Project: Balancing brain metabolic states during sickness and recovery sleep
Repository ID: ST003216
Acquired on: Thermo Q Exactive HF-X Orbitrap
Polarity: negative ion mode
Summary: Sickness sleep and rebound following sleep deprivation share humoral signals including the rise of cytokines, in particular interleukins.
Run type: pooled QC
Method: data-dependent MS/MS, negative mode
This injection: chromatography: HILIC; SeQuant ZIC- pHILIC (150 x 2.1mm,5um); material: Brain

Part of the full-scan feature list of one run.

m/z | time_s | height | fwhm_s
121.0293 | 383 | 4.5e6 | 3
138.0195 | 383 | 4.1e6 | 8
250.9513 | 383 | 5.2e5 | 17
84.0090 | 383 | 1.3e6 | 11
85.0294 | 383 | 1.3e6 | 12
111.0087 | 383 | 1.2e6 | 31
214.8593 | 383 | 7.5e5 | 88
294.8309 | 384 | 5.3e6 | 32
166.9936 | 384 | 1.2e6 | 32
154.0574 | 385 | 2.0e6 | 6
118.9267 | 385 | 1.6e6 | 12
290.9449 | 386 | 1.6e6 | 36
163.0611 | 386 | 1.1e6 | 4
95.9801 | 386 | 1.1e6 | 4
372.8082 | 386 | 5.2e5 | 29
105.0192 | 386 | 4.7e5 | 37
219.1753 | 387 | 2.8e6 | 67
136.8915 | 387 | 2.5e6 | 3
96.9695 | 387 | 1.2e6 | 15
228.9444 | 388 | 1.5e6 | 38
115.0764 | 389 | 5.5e6 | 6
76.9700 | 389 | 9.3e5 | 5
205.8950 | 389 | 5.8e5 | 33
91.0220 | 389 | 5.4e6 | 12
157.1232 | 389 | 4.7e6 | 41
128.0352 | 389 | 1.3e6 | 158
167.0575 | 389 | 6.9e5 | 210
121.0293 | 390 | 4.7e6 | 20
115.0400 | 390 | 1.1e6 | 9
123.0215 | 390 | 6.8e5 | 59
163.0611 | 391 | 1.8e6 | 8
154.0574 | 392 | 4.8e6 | 10
93.0345 | 392 | 4.2e6 | 13
148.0436 | 392 | 2.6e6 | 14
137.8916 | 392 | 1.5e6 | 4
85.0294 | 392 | 1.2e6 | 8
174.9565 | 392 | 9.1e5 | 19
96.9696 | 394 | 5.3e6 | 5
101.0607 | 394 | 4.9e6 | 6
138.0195 | 394 | 4.1e6 | 17
143.1076 | 394 | 3.6e6 | 8
129.0920 | 394 | 2.7e6 | 6
114.9340 | 394 | 2.1e6 | 3
272.8831 | 394 | 1.4e6 | 33
95.9801 | 395 | 1.1e6 | 48
152.9957 | 395 | 6.3e5 | 33
115.0763 | 396 | 5.2e6 | 7
114.9339 | 397 | 1.9e6 | 22
208.9857 | 397 | 1.8e6 | 7
87.0450 | 398 | 3.8e6 | 4
101.0607 | 400 | 4.8e6 | 4
129.0920 | 400 | 2.8e6 | 7
84.0090 | 400 | 1.3e6 | 10
222.0982 | 400 | 4.7e5 | 13
137.8916 | 400 | 4.7e6 | 8
87.0450 | 400 | 3.9e6 | 8
143.1076 | 400 | 3.6e6 | 10
76.9700 | 400 | 9.5e5 | 13
98.9667 | 401 | 5.7e6 | 7
91.0220 | 401 | 5.3e6 | 20
234.8197 | 401 | 6.6e5 | 16
123.9019 | 401 | 4.8e5 | 49
208.9857 | 402 | 2.5e6 | 5
85.0294 | 402 | 1.1e6 | 5
99.9257 | 402 | 5.0e5 | 3
101.0606 | 403 | 4.8e6 | 14
196.0647 | 403 | 1.2e6 | 8
134.8830 | 403 | 7.7e5 | 4
115.0763 | 404 | 5.2e6 | 12
166.9935 | 404 | 1.1e6 | 43
138.0194 | 405 | 3.9e6 | 7
135.0297 | 405 | 2.6e6 | 7
87.0087 | 406 | 5.1e5 | 36
93.0345 | 407 | 4.0e6 | 12
134.9067 | 407 | 1.2e6 | 7
134.8814 | 407 | 9.4e5 | 6
196.0647 | 408 | 1.6e6 | 5
174.9565 | 408 | 1.0e6 | 16
187.0974 | 409 | 7.3e5 | 9
134.8991 | 409 | 5.3e5 | 9
203.0825 | 411 | 3.4e6 | 10
134.4397 | 411 | 5.7e5 | 10
135.3517 | 411 | 5.7e5 | 10
208.9857 | 411 | 3.4e6 | 11
134.9072 | 412 | 1.1e6 | 5
242.0781 | 413 | 1.7e6 | 10
96.9772 | 413 | 6.8e5 | 3
121.0294 | 414 | 4.4e6 | 10
73.0294 | 414 | 2.0e6 | 8
85.0294 | 414 | 1.1e6 | 12
278.0547 | 414 | 9.4e5 | 10
194.9057 | 415 | 6.1e6 | 35
115.0763 | 415 | 5.0e6 | 3
138.0194 | 415 | 3.6e6 | 11
89.0244 | 415 | 1.9e6 | 11
138.8898 | 415 | 1.7e6 | 32
256.0592 | 415 | 8.5e5 | 16
167.8365 | 415 | 8.3e5 | 13
99.9257 | 415 | 4.6e5 | 9
143.1076 | 415 | 3.3e6 | 11
